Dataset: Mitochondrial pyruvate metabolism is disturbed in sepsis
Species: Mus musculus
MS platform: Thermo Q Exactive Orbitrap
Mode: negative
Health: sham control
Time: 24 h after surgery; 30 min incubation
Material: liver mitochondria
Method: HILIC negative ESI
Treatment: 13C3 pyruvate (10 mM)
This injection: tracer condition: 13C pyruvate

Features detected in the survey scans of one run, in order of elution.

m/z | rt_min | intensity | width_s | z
112.001 | 33.46 | 6.2e5 | 153 | -
283.272 | 33.47 | 2.0e6 | 5 | -
860.533 | 33.48 | 1.7e6 | 32 | -
812.532 | 33.48 | 9.0e5 | 44 | -
429.368 | 33.51 | 1.4e6 | 30 | 1
736.517 | 33.56 | 6.8e6 | 17 | 1
718.313 | 33.57 | 4.9e5 | 36 | -
96.170 | 33.60 | 1.1e6 | 15 | -
96.169 | 33.60 | 6.6e5 | 15 | -
468.452 | 33.60 | 5.4e5 | 50 | -
568.505 | 33.60 | 5.1e5 | 14 | -
213.078 | 33.62 | 8.6e6 | 376 | -
99.009 | 33.63 | 7.6e5 | 9 | -
345.280 | 33.64 | 5.1e6 | 150 | 1
445.352 | 33.64 | 1.5e6 | 122 | -
868.507 | 33.64 | 1.2e6 | 17 | -
823.546 | 33.64 | 6.9e5 | 30 | -
509.431 | 33.64 | 6.1e5 | 22 | 1
130.944 | 33.65 | 1.5e7 | 13 | -
570.521 | 33.65 | 5.0e5 | 42 | -
309.278 | 33.67 | 1.0e7 | 6 | 1
841.498 | 33.67 | 5.5e6 | 20 | 1
697.437 | 33.67 | 1.1e6 | 133 | -
529.477 | 33.67 | 7.1e5 | 51 | -
332.269 | 33.68 | 8.1e5 | 90 | -
405.302 | 33.70 | 1.2e7 | 284 | 1
147.030 | 33.73 | 4.6e5 | 5 | -
819.505 | 33.76 | 5.2e6 | 20 | -
90.836 | 33.76 | 1.4e6 | 18 | -
90.836 | 33.77 | 8.8e5 | 18 | -
90.948 | 33.77 | 6.0e5 | 17 | -
820.508 | 33.79 | 1.1e6 | 21 | 1
452.384 | 33.80 | 6.1e5 | 20 | 1
492.404 | 33.81 | 7.3e5 | 19 | -
793.499 | 33.82 | 3.5e6 | 21 | 1
582.377 | 33.82 | 2.5e6 | 87 | 1
695.464 | 33.83 | 4.8e5 | 32 | -
123.012 | 33.86 | 1.4e6 | 218 | -
795.505 | 33.87 | 5.1e5 | 21 | -
770.503 | 33.88 | 2.8e6 | 20 | 1
808.510 | 33.88 | 5.8e5 | 31 | -
564.474 | 33.88 | 5.6e5 | 37 | -
769.500 | 33.91 | 6.3e6 | 19 | -
147.030 | 33.96 | 4.7e5 | 15 | -
528.474 | 34.00 | 2.1e6 | 51 | -
887.561 | 34.02 | 6.4e5 | 28 | -
145.014 | 34.09 | 6.1e5 | 35 | -
141.017 | 34.10 | 1.1e7 | 12 | -
147.030 | 34.12 | 5.2e5 | 10 | -
202.108 | 34.14 | 8.3e5 | 43 | -
141.017 | 34.17 | 1.5e7 | 6 | -
554.346 | 34.23 | 1.9e6 | 31 | 1
578.490 | 34.23 | 9.7e5 | 39 | 1
161.045 | 34.26 | 5.1e6 | 22 | -
108.996 | 34.27 | 2.4e6 | 52 | -
147.030 | 34.27 | 5.4e5 | 5 | -
169.017 | 34.29 | 1.8e6 | 40 | -
87.045 | 34.31 | 1.5e7 | 3 | -
130.944 | 34.37 | 1.0e7 | 8 | -
161.045 | 34.37 | 5.7e6 | 17 | -
129.019 | 34.37 | 7.8e5 | 25 | -
147.030 | 34.37 | 6.0e5 | 13 | -
174.113 | 34.38 | 5.0e5 | 34 | -
87.045 | 34.39 | 1.4e7 | 5 | -
96.960 | 34.39 | 1.1e6 | 39 | -
236.970 | 34.39 | 1.0e6 | 43 | -
186.973 | 34.39 | 5.0e5 | 23 | -
302.232 | 34.39 | 4.8e5 | 42 | -
214.180 | 34.40 | 1.3e6 | 50 | -
318.226 | 34.42 | 4.8e5 | 51 | -
94.980 | 34.43 | 7.2e5 | 29 | -
87.045 | 34.46 | 1.3e7 | 3 | -
155.001 | 34.46 | 1.9e6 | 27 | -
113.022 | 34.47 | 4.0e6 | 28 | 1
99.006 | 34.49 | 1.4e6 | 21 | -
185.043 | 34.50 | 1.2e6 | 29 | -
210.999 | 34.50 | 7.4e5 | 44 | -
172.957 | 34.50 | 5.7e5 | 15 | -
157.012 | 34.53 | 6.2e5 | 24 | -
166.993 | 34.53 | 5.2e5 | 13 | -
204.970 | 34.54 | 4.9e5 | 11 | -
169.012 | 34.55 | 7.8e5 | 22 | -
235.017 | 34.55 | 7.6e5 | 11 | -
183.027 | 34.55 | 5.5e5 | 22 | -
172.022 | 34.55 | 5.0e5 | 27 | -
181.009 | 34.56 | 2.5e6 | 18 | 1
112.985 | 34.57 | 1.1e6 | 25 | -
246.980 | 34.57 | 8.7e5 | 10 | -
127.001 | 34.58 | 1.1e7 | 10 | 1
251.050 | 34.58 | 1.3e6 | 19 | 1
303.003 | 34.58 | 1.2e6 | 9 | -
288.988 | 34.58 | 4.7e5 | 6 | -
99.009 | 34.59 | 8.7e5 | 90 | -
317.018 | 34.59 | 8.0e5 | 9 | -
87.045 | 34.59 | 1.3e7 | 3 | -
169.048 | 34.59 | 3.7e6 | 28 | -
277.026 | 34.59 | 1.5e6 | 12 | 1
248.996 | 34.59 | 1.1e6 | 11 | -
116.972 | 34.59 | 7.8e5 | 22 | -
276.990 | 34.59 | 4.9e5 | 17 | -
263.011 | 34.60 | 5.3e6 | 13 | -
330.998 | 34.60 | 1.5e6 | 10 | 1
345.013 | 34.61 | 4.7e6 | 12 | -
385.006 | 34.61 | 5.9e5 | 8 | -
413.001 | 34.62 | 7.4e5 | 9 | -
127.001 | 34.63 | 1.2e7 | 5 | -
209.004 | 34.63 | 2.7e6 | 24 | 1
359.028 | 34.63 | 5.4e5 | 10 | -
333.052 | 34.64 | 8.9e5 | 14 | 1
509.021 | 34.64 | 6.9e5 | 10 | 1
649.029 | 34.64 | 4.9e5 | 10 | -
373.008 | 34.65 | 3.2e6 | 15 | 1
427.017 | 34.65 | 2.2e6 | 10 | 1
455.012 | 34.65 | 1.4e6 | 13 | 1
485.023 | 34.65 | 1.0e6 | 10 | -
567.027 | 34.65 | 8.2e5 | 10 | 1
415.055 | 34.65 | 7.4e5 | 13 | 1
143.991 | 34.65 | 5.2e5 | 23 | -
127.996 | 34.65 | 5.0e5 | 25 | -
291.006 | 34.66 | 4.5e6 | 17 | -
633.034 | 34.66 | 1.0e6 | 12 | -
537.016 | 34.66 | 7.2e5 | 13 | -
115.921 | 34.67 | 1.5e7 | 2 | -
387.024 | 34.67 | 1.3e7 | 16 | 1
469.028 | 34.67 | 6.1e6 | 14 | 1
715.036 | 34.67 | 5.2e5 | 11 | 1
127.001 | 34.68 | 1.0e7 | 7 | -
551.031 | 34.68 | 2.2e6 | 12 | 1
143.021 | 34.70 | 1.2e6 | 26 | -
87.045 | 34.72 | 1.1e7 | 2 | -
87.045 | 34.75 | 1.1e7 | 7 | -
127.001 | 34.80 | 8.6e6 | 6 | -
87.045 | 34.85 | 1.0e7 | 7 | -
130.944 | 34.85 | 7.5e6 | 5 | -
161.045 | 34.85 | 5.6e6 | 20 | -
141.020 | 34.85 | 7.7e5 | 8 | -
130.944 | 34.90 | 7.5e6 | 5 | -
320.995 | 34.91 | 5.8e5 | 19 | -
462.088 | 34.92 | 1.1e6 | 17 | -
141.020 | 34.92 | 6.3e5 | 12 | 1
161.045 | 34.93 | 5.4e6 | 5 | -
365.029 | 34.94 | 1.6e6 | 18 | 1
447.033 | 34.94 | 7.9e5 | 16 | -
130.944 | 35.00 | 7.9e6 | 6 | -
283.027 | 35.00 | 4.8e6 | 21 | 1
269.012 | 35.01 | 7.0e5 | 20 | 1
130.944 | 35.04 | 8.0e6 | 36 | -
202.026 | 35.04 | 2.7e6 | 19 | 1
156.991 | 35.04 | 2.0e6 | 47 | 1
187.009 | 35.04 | 1.5e6 | 19 | 1
174.002 | 35.04 | 5.4e5 | 15 | -
173.104 | 35.04 | 4.9e5 | 12 | -
161.045 | 35.05 | 6.1e6 | 54 | -
381.007 | 35.07 | 9.4e5 | 24 | 1
189.008 | 35.11 | 6.4e5 | 29 | -
87.045 | 35.12 | 8.2e6 | 3 | -
284.989 | 35.14 | 5.3e5 | 28 | -
87.045 | 35.15 | 8.2e6 | 44 | -
299.004 | 35.15 | 4.1e6 | 33 | 1
399.978 | 35.15 | 6.3e5 | 78 | -
359.012 | 35.15 | 5.6e5 | 19 | -
398.980 | 35.17 | 5.1e5 | 73 | -
218.006 | 35.18 | 1.9e6 | 37 | -
374.990 | 35.18 | 7.6e5 | 26 | -
221.982 | 35.23 | 2.8e6 | 27 | 1
235.998 | 35.23 | 1.5e6 | 24 | 1
189.979 | 35.23 | 1.1e6 | 37 | -
202.987 | 35.24 | 2.0e6 | 44 | 1
314.977 | 35.26 | 9.7e5 | 32 | -
220.995 | 35.26 | 6.9e5 | 37 | -
233.978 | 35.27 | 7.2e5 | 30 | -
263.992 | 35.29 | 4.0e6 | 27 | 1
207.967 | 35.30 | 1.6e6 | 29 | -
392.963 | 35.31 | 7.7e5 | 48 | -
231.978 | 35.32 | 8.5e5 | 32 | 1
232.974 | 35.33 | 1.1e7 | 31 | -
249.977 | 35.33 | 2.9e6 | 29 | 1
230.979 | 35.33 | 7.1e5 | 31 | -
291.987 | 35.34 | 7.7e5 | 29 | -
218.959 | 35.36 | 5.8e5 | 30 | -
393.961 | 35.41 | 1.1e6 | 55 | -
158.939 | 35.48 | 5.2e6 | 48 | -
115.921 | 35.51 | 1.5e7 | 4 | -
113.024 | 35.67 | 1.9e6 | 5 | -
130.944 | 35.69 | 6.0e6 | 5 | -
208.949 | 35.73 | 1.8e6 | 46 | -
116.928 | 35.74 | 5.3e6 | 44 | -
113.024 | 35.74 | 1.7e6 | 5 | -
130.944 | 35.78 | 6.2e6 | 3 | -
130.944 | 35.85 | 6.2e6 | 5 | -
116.928 | 35.85 | 5.8e6 | 6 | -
130.944 | 35.89 | 6.3e6 | 4 | -
161.045 | 35.94 | 4.1e6 | 4 | -
100.933 | 35.94 | 4.0e6 | 5 | -
116.928 | 35.96 | 6.0e6 | 6 | -
236.970 | 35.99 | 1.1e7 | 62 | -
116.928 | 36.00 | 6.7e6 | 2 | -
130.944 | 36.00 | 6.2e6 | 5 | 1
161.045 | 36.00 | 4.4e6 | 11 | -
115.920 | 36.02 | 1.1e7 | 2 | -
